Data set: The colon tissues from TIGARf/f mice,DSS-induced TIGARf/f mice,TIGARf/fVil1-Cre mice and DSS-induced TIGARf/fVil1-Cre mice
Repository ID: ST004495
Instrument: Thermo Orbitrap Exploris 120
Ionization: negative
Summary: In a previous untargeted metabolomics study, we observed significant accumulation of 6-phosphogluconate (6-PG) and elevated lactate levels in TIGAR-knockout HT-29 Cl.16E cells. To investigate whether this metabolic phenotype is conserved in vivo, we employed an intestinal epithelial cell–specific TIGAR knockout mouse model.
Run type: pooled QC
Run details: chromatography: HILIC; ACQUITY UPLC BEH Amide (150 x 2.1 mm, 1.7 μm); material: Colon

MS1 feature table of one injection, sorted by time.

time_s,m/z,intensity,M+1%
81,267.1238,2.7e5,-
81,169.1234,2.6e5,-
81,241.1809,2.3e5,-
81,315.1966,2.2e5,-
81,234.0408,1.8e5,-
81,276.0515,1.6e5,-
81,252.1242,1.6e5,-
81,260.0562,8.4e4,-
81,329.2488,2.2e4,-
82,227.1653,2.2e5,15
82,160.0406,2.1e5,-
82,353.2305,2.1e5,21
82,166.0146,1.4e5,-
82,181.1598,1.3e5,-
82,179.0349,1.3e5,-
82,165.0306,1.0e5,-
82,151.0401,6.9e4,-
82,237.1495,4.4e4,-
82,181.1235,3.5e4,-
82,238.1448,2.6e4,-
83,351.2150,2.4e5,-
83,233.1546,2.1e5,-
83,199.1339,1.7e5,-
83,251.1286,1.3e5,-
83,245.0569,1.3e5,-
83,239.1652,1.3e5,-
83,179.1077,1.3e5,-
83,251.1654,9.1e4,-
83,295.1546,6.9e4,-
83,285.2071,6.5e4,-
83,243.1603,6.4e4,-
83,182.0207,3.3e4,-
83,243.1966,2.6e5,-
83,225.1497,2.0e5,-
83,203.0816,2.0e5,-
83,185.1183,2.0e5,-
83,255.1965,1.9e5,-
83,335.2229,1.6e5,-
83,257.2124,1.4e5,-
83,191.1078,1.2e5,-
83,265.1806,1.1e5,-
83,341.2693,1.1e5,-
83,355.3213,1.0e5,-
83,353.3054,1.0e5,-
83,267.1604,9.9e4,-
83,283.1917,9.2e4,-
83,301.1118,7.5e4,-
83,183.1027,7.5e4,-
83,155.9774,7.1e4,-
83,353.2691,6.8e4,-
83,229.1810,6.5e4,-
83,205.1235,6.5e4,-
83,339.2527,6.0e4,-
83,355.2846,5.6e4,-
83,323.1854,4.8e4,-
83,299.2228,4.1e4,-
83,168.0666,3.6e4,-
83,229.1448,3.2e4,-
83,185.0457,3.1e4,-
83,238.0721,2.6e4,-
84,329.1525,2.3e5,-
84,203.0873,2.2e5,-
84,361.2379,2.1e5,-
84,358.1628,2.0e5,-
84,323.2596,1.5e5,-
84,323.2227,1.4e5,-
84,263.1651,1.4e5,-
84,332.1737,1.3e5,29
84,159.0564,1.2e5,-
84,394.1267,1.2e5,-
84,177.0402,1.2e5,-
84,325.2745,1.2e5,-
84,345.2425,1.1e5,-
84,253.1809,1.1e5,-
84,285.1346,1.1e5,-
84,311.1855,6.4e4,-
84,325.1655,4.9e4,-
84,315.1568,4.8e4,-
84,169.0870,4.3e4,-
84,169.0618,4.1e4,-
84,384.2362,4.1e4,-
84,395.2417,4.0e4,-
84,257.9385,2.9e4,-
84,174.0233,1.1e5,-
84,164.0214,9.9e4,-
84,335.1478,9.5e4,-
84,249.0190,8.7e4,-
84,265.0751,7.8e4,-
84,391.2249,7.8e4,-
84,228.0450,7.1e4,-
84,201.0341,5.9e4,-
84,275.1501,4.4e4,-
84,166.9839,3.6e4,-
84,157.0506,3.5e4,-
85,387.0256,2.0e5,-
85,189.0669,1.5e5,-
85,381.0087,1.4e5,-
85,283.0285,1.3e5,-
85,225.9945,9.4e4,-
85,280.9786,4.8e4,-
85,307.9980,3.7e4,-
85,196.0253,2.6e4,-
86,232.0251,2.4e5,11
86,154.9474,2.0e5,-
86,232.9247,1.6e5,-
86,276.9437,1.3e5,-
86,182.0459,1.3e5,-
86,254.9609,1.3e5,-
86,314.9279,1.1e5,-
86,192.9592,1.0e5,-
86,336.9098,9.2e4,-
86,338.1223,8.1e4,-
86,196.9944,7.6e4,-
86,375.2898,5.9e4,-
86,174.9545,5.7e4,-
86,270.9261,5.7e4,-
86,219.0775,5.4e4,-
86,254.9066,5.3e4,-
86,194.9399,4.9e4,-
86,358.9457,4.9e4,-
86,190.0146,3.8e4,-
86,210.9312,3.7e4,-
86,270.9765,3.4e4,-
86,196.0617,2.3e4,-
86,194.9049,2.2e4,-
86,237.9932,2.1e4,-
86,172.8303,1.7e5,-
86,233.0566,5.4e4,-
86,250.9758,3.7e4,-
86,310.1408,3.6e4,-
86,157.0394,2.9e4,-
86,191.0461,2.5e4,-
86,221.0307,2.2e4,-
86,178.9839,2.1e4,-
87,299.0316,2.2e5,-
87,242.0701,1.3e5,-
87,306.0610,8.0e4,-
87,301.0286,6.9e4,-
87,399.0619,6.6e4,-
87,237.0619,6.4e4,-
87,342.0237,5.5e4,-
87,177.0670,3.3e4,-
87,155.8742,2.5e4,-
87,229.0619,1.5e5,-
87,156.9964,7.1e4,-
87,274.0473,5.5e4,-
87,195.9535,2.9e4,-
87,254.9483,2.8e4,-
88,298.0238,6.4e4,-
88,163.8404,5.3e4,-
88,165.8374,5.1e4,-
88,302.0263,4.7e4,-
88,361.9269,4.3e4,-
88,256.9614,3.2e4,-
88,393.1711,2.4e4,-
88,211.0359,2.1e4,-
88,187.9693,1.3e5,-
88,200.0136,6.5e4,-
88,173.0091,3.0e4,-
88,241.1555,2.4e4,-
88,161.0456,2.1e4,-
90,175.0513,2.6e5,-
90,279.1966,9.3e4,-
90,324.2311,2.8e4,-
90,232.0446,2.5e4,-
90,159.0564,2.3e4,-
90,167.1077,2.2e4,-
90,331.2602,2.2e4,-
91,206.9746,9.0e4,-
91,159.8868,5.4e4,-
91,235.8440,3.7e4,-
91,195.9295,2.8e4,-
91,221.8743,2.7e4,-
91,259.1087,2.7e4,-
91,162.9138,2.6e4,-
91,229.9194,2.4e4,-
91,161.9136,2.6e5,-
91,249.8921,2.6e5,-
91,152.9114,2.5e5,-
91,224.8712,2.4e5,-
91,151.0262,2.3e5,-
91,240.9022,1.7e5,-
91,199.9018,1.6e5,-
91,240.9249,1.5e5,-
91,173.8824,1.3e5,-
91,226.8695,1.3e5,-
91,251.8899,8.2e4,-
91,241.9226,7.3e4,-
91,242.9204,5.9e4,-
91,162.9400,5.4e4,-
91,193.0910,5.3e4,-
91,316.9209,5.2e4,-
91,253.8888,5.0e4,-
91,200.9088,4.1e4,-
91,174.0195,3.8e4,-
91,228.8668,3.4e4,-
91,161.8847,3.3e4,-
91,229.0369,2.6e4,-
91,396.1459,2.5e4,-
91,200.8504,2.4e4,-
91,229.9035,2.1e4,-
92,156.9635,1.8e5,-
92,184.0516,4.7e4,-
93,204.9812,1.5e5,-
93,202.8843,2.6e4,-
93,200.0464,2.4e4,-
94,231.0411,1.9e5,-
94,285.2071,1.4e5,14
94,199.1339,1.1e5,-
94,163.0612,9.8e4,-
94,211.0952,4.4e4,-
94,229.1809,3.5e4,-
94,160.0408,3.1e4,-
94,221.8006,2.4e4,-
94,225.7960,2.3e4,-
94,160.0373,9.3e4,-
94,315.1966,8.6e4,-
94,277.0829,5.9e4,-
94,189.0304,2.9e4,-
94,252.1244,2.5e4,-
94,379.2151,2.2e4,-
95,165.0054,1.1e5,-
95,161.0217,5.5e4,-
95,207.0164,5.2e4,-
95,319.0944,3.5e4,-
96,289.0830,1.6e5,17
96,323.2221,2.2e4,-
96,171.0122,2.6e5,-
96,255.1238,1.1e5,-
96,198.9996,4.8e4,-
96,357.1549,4.3e4,-
96,284.1222,4.1e4,-
96,278.9563,3.3e4,-
96,248.1655,3.3e4,-
96,238.9595,2.8e4,-
96,325.2748,2.3e4,-
97,353.2302,1.2e5,-
97,228.0450,1.0e5,-
97,203.0462,8.4e4,-
97,201.1133,8.0e4,-
97,331.0255,6.2e4,-
97,233.1185,3.0e4,-
97,174.0236,2.9e4,-
97,155.9775,2.5e4,-
97,356.2051,2.2e4,-
97,328.2128,2.1e4,-
97,173.0356,6.2e4,-
97,200.0135,3.0e4,-
98,206.0108,1.5e5,-
98,187.0513,1.5e5,-
98,269.1313,1.3e5,-
98,255.0524,1.0e5,-
98,197.1183,3.6e4,-
98,165.0092,3.5e4,-
98,185.0280,3.3e4,-
98,181.1597,2.9e4,-
98,206.0458,2.8e4,-
98,152.0353,2.7e4,-
98,263.0674,2.1e4,-
99,283.1187,2.4e5,-
99,241.1810,2.1e5,14
99,204.0779,1.6e5,12
99,185.0357,1.5e5,-
99,188.0352,1.1e5,-
99,315.2541,8.7e4,-
99,151.0150,7.3e4,-
99,313.2385,6.6e4,-
99,285.1821,4.9e4,-
99,225.1608,4.8e4,-
99,164.0214,3.9e4,-
99,353.0067,3.5e4,-
99,323.1842,3.4e4,-
99,260.0962,3.2e4,-
99,242.0606,3.0e4,-
99,306.0266,2.8e4,-
99,214.1450,2.1e4,-
99,246.0408,1.2e5,-
99,348.0955,2.6e4,-
99,264.0515,2.6e4,-
100,378.1529,2.3e5,19
100,220.1466,7.1e4,-
100,391.1522,4.6e4,-
100,351.1327,4.5e4,-
100,334.2107,3.4e4,-
101,351.2171,1.8e5,21
102,373.1012,2.0e5,18
102,333.2072,1.7e5,-
102,376.0757,1.6e5,16
102,160.0374,1.0e5,-
102,323.0761,1.0e5,-
102,161.0217,6.0e4,-
102,204.1241,5.7e4,-
102,239.0310,4.8e4,-
102,326.0509,4.3e4,-
102,334.0675,4.3e4,-
102,235.0363,3.8e4,-
102,290.1397,2.7e4,-
102,161.0356,2.1e4,-
102,299.2592,1.6e5,24
102,236.9920,1.1e5,-
102,243.1965,8.5e4,-
102,354.0937,8.5e4,-
102,165.0921,8.2e4,-
102,290.0914,7.2e4,-
102,288.8988,5.3e4,-
102,321.1685,4.9e4,-
102,349.0570,4.8e4,-
102,163.0514,4.8e4,-
102,216.9891,4.1e4,-
102,204.9245,4.0e4,-
102,168.1031,3.0e4,-
102,335.2230,3.0e4,-
102,365.0311,3.0e4,-
102,313.9331,2.4e4,-
102,247.0951,2.3e4,-
102,263.0312,2.3e4,-
103,265.0751,2.8e4,-
103,310.1756,2.3e4,-
103,163.0262,2.2e4,-
103,229.0619,1.8e5,12
103,354.2435,8.7e4,31
103,215.1653,6.5e4,-
103,257.2122,3.1e4,-
103,377.1994,2.6e4,-
103,176.9063,2.2e4,-
104,197.0794,1.4e5,-
104,280.9785,5.1e4,-
104,172.0403,3.6e4,-
104,234.0965,2.6e4,-
104,194.9044,2.1e4,-
105,184.9277,9.2e4,-
105,294.0732,6.0e4,-
105,298.0237,3.5e4,-
105,342.1735,3.0e4,-
105,290.8945,2.6e4,-
105,160.0373,9.5e4,-
105,221.0061,8.5e4,-
105,353.9428,5.3e4,-
105,165.0230,4.6e4,-
105,254.9483,2.7e4,-
105,311.2956,2.2e4,-
105,227.9046,2.1e4,-
105,312.9353,2.0e4,-
106,185.1183,1.4e5,-
106,250.9760,3.3e4,-
106,193.9953,3.2e4,-
106,187.0975,6.3e4,-
107,351.2170,1.8e5,-
107,263.0230,1.2e5,-
107,216.0513,8.0e4,-
107,240.0151,6.9e4,-
107,353.2303,5.1e4,-
107,170.0459,4.4e4,-
107,207.0775,3.9e4,-
107,199.0071,2.5e4,-
108,228.0780,1.1e5,-
108,163.8403,7.9e4,-
108,189.0343,4.9e4,-
108,390.0549,3.5e4,-
108,313.0710,2.8e4,-
108,257.2393,2.3e4,-
108,225.0251,2.1e4,-
109,335.1477,1.2e5,19
109,338.1221,5.2e4,-
109,239.9974,3.0e4,-
109,271.9404,1.9e5,-
109,297.1345,1.4e5,-
109,165.0921,7.4e4,-
109,165.8374,7.3e4,-
109,389.2903,4.3e4,-
109,327.2179,2.8e4,-
110,259.0953,9.5e4,-
110,229.9300,8.8e4,-
110,194.0459,4.9e4,-
110,202.9632,3.0e4,-
110,160.9355,2.5e4,-
110,393.1711,2.0e4,-
110,160.0616,1.1e5,-
110,263.9400,3.7e4,-
110,346.2593,2.5e4,-
112,348.2749,1.4e5,-
112,213.1134,2.8e4,-
112,207.0390,2.1e4,-
112,351.1840,3.9e4,-
112,293.0892,2.9e4,-
112,230.0570,2.8e4,-
112,215.9972,2.5e4,-
112,235.1206,2.2e4,-
113,233.0931,2.5e5,15
113,201.1495,5.3e4,-
113,157.0394,3.3e4,-
113,227.0739,3.0e4,-
113,184.9842,2.6e4,-
113,153.0921,2.2e4,-
113,270.2074,1.3e5,-
113,253.1057,5.1e4,-
113,210.0444,4.4e4,-
113,232.0746,3.7e4,-
113,181.9953,3.7e4,-
113,164.9863,2.3e4,-
